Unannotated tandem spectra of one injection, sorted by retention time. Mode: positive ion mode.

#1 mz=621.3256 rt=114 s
# mz	Intensity
407.2289	1.00
213.1233	0.50
310.1760	0.36
408.2322	0.12
195.1127	0.09
126.0549	0.06
311.1794	0.03
235.1190	0.03
116.0705	0.03
129.1023	0.03
214.1267	0.02
187.1077	0.02
215.1029	0.02
167.1178	0.02
310.1394	0.02
312.1551	0.02
409.2079	0.02
350.1820	0.01

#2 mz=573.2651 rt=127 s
# mz	Intensity
129.1021	1.00
573.2662	0.31
276.1552	0.16
229.1547	0.12
130.1056	0.04
555.2569	0.03
270.1234	0.03
259.1286	0.03
444.2249	0.02
116.0706	0.02
426.2130	0.02
110.0713	0.02
130.0651	0.02
215.1390	0.02
258.1447	0.02
328.1137	0.02
298.1183	0.02
346.1242	0.02

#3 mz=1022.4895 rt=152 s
# mz	Intensity
1022.4892	1.00
512.2095	0.13
925.4368	0.07
907.4268	0.03
879.4335	0.03
440.2263	0.02
794.3420	0.02
592.2355	0.02
283.1400	0.02
397.1832	0.02
890.4019	0.01
1005.4654	0.01
663.2741	0.01
415.1939	0.01
782.4171	0.01
495.1849	0.01
378.2137	0.01
513.2117	0.01

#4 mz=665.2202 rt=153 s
# mz	Intensity
398.1222	1.00
136.0617	0.92
204.1242	0.55
268.1039	0.40
462.1016	0.24
417.1760	0.24
250.0933	0.21
249.0980	0.12
399.1254	0.11
416.1333	0.11
230.1135	0.09
148.0615	0.08
213.0871	0.08
129.1019	0.07
320.1234	0.07
116.0704	0.06
110.0710	0.04
120.0807	0.04

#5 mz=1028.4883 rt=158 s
# mz	Intensity
1028.4882	1.00
768.3514	0.45
129.1021	0.38
186.1235	0.36
897.3939	0.33
750.3408	0.25
244.0925	0.25
575.3030	0.24
454.1927	0.22
325.1503	0.22
187.0711	0.17
511.2138	0.16
268.1288	0.14
518.2813	0.12
621.2988	0.11
297.1554	0.11
1010.4772	0.11
444.2083	0.09

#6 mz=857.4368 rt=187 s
# mz	Intensity
357.2130	1.00
226.1185	0.57
340.1862	0.12
370.1355	0.10
388.1463	0.09
358.2162	0.09
466.1921	0.06
260.1603	0.06
172.0714	0.05
483.2193	0.05
438.1992	0.05
353.1089	0.04
501.2303	0.04
287.0983	0.04
242.1498	0.04
355.1604	0.04
198.1232	0.04
243.1337	0.03

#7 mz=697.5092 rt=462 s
# mz	Intensity
157.1223	1.00
115.0753	0.63
117.0910	0.19
123.0416	0.09
175.1328	0.07
123.0804	0.07
101.0961	0.06
158.1256	0.06
209.0785	0.04
113.0597	0.04
237.1094	0.04
197.0783	0.03
195.0990	0.03
109.1011	0.03
253.1049	0.03
137.0573	0.03
353.2289	0.02
491.2884	0.02

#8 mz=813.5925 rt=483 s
# mz	Intensity
157.1223	1.00
115.0753	0.54
117.0910	0.21
123.0415	0.07
175.1324	0.06
101.0959	0.05
158.1257	0.05
123.0801	0.05
159.1379	0.03
181.0834	0.03
109.0648	0.03
116.0786	0.03
552.5072	0.03
537.4879	0.03
215.1643	0.02
101.0597	0.02
109.1009	0.02
553.5065	0.02

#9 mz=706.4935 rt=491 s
# mz	Intensity
565.4815	1.00
565.5198	0.42
566.4850	0.24
325.2734	0.08
566.5233	0.07
109.1011	0.06
251.2368	0.05
315.2530	0.05
123.1167	0.05
121.1010	0.05
135.1167	0.03
137.1325	0.03
233.2266	0.03
111.1168	0.03
123.0416	0.03
155.0102	0.02
123.0803	0.02
149.1326	0.02

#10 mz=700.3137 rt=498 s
# mz	Intensity
659.2874	1.00
660.2905	0.26
700.3138	0.18

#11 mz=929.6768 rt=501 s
# mz	Intensity
157.1223	1.00
115.0753	0.56
117.0910	0.24
339.2889	0.09
101.0960	0.08
123.0416	0.07
175.1329	0.07
158.1256	0.04
111.0802	0.04
123.0802	0.04
113.0595	0.04
159.1380	0.03
721.1170	0.03
304.2166	0.03
786.2905	0.03
100.0837	0.03
720.1426	0.03
112.8417	0.03

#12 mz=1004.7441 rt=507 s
# mz	Intensity
157.1223	1.00
115.0753	0.48
117.0909	0.16
101.0961	0.07
175.1327	0.06
215.1643	0.05
158.1255	0.04
159.1379	0.03
233.1743	0.02
116.0786	0.01
123.0804	0.01
592.5629	0.01

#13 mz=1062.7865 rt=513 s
# mz	Intensity
157.1223	1.00
115.0753	0.66
117.0908	0.22
101.0961	0.05
665.9113	0.05
743.2283	0.05
215.1642	0.05
508.1992	0.04
159.1377	0.04
228.9664	0.04
295.9070	0.04
105.0162	0.04
101.0552	0.04
117.1565	0.04
216.0178	0.03

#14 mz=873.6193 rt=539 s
# mz	Intensity
455.3127	1.00
441.2972	0.94
442.3004	0.14
456.3162	0.11
315.1565	0.04
482.3231	0.04
496.3398	0.04
441.2653	0.02
455.3460	0.02
314.3120	0.01
167.9623	0.01
571.0327	0.01
405.3616	0.01
392.4352	0.01
516.4197	0.01
105.0600	0.01
324.9543	0.01
173.9181	0.01

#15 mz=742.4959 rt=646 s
# mz	Intensity
699.4566	1.00
601.4789	0.62
164.0083	0.31
700.4603	0.25
579.4971	0.20
742.4979	0.19
331.2605	0.17
602.4820	0.16
345.2763	0.15
120.9661	0.15
427.2220	0.12
441.2375	0.11
619.4905	0.06
579.5351	0.04
580.4999	0.04
685.4402	0.03
145.9976	0.03
226.9515	0.02

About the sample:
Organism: Streptomyces sp.
MS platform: Q Exactive
Run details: material: culture extract; extract: methanol; method: C18 reversed phase, positive mode DDA, Q Exactive; medium: ISP-2 agar; time: 14 days
Title: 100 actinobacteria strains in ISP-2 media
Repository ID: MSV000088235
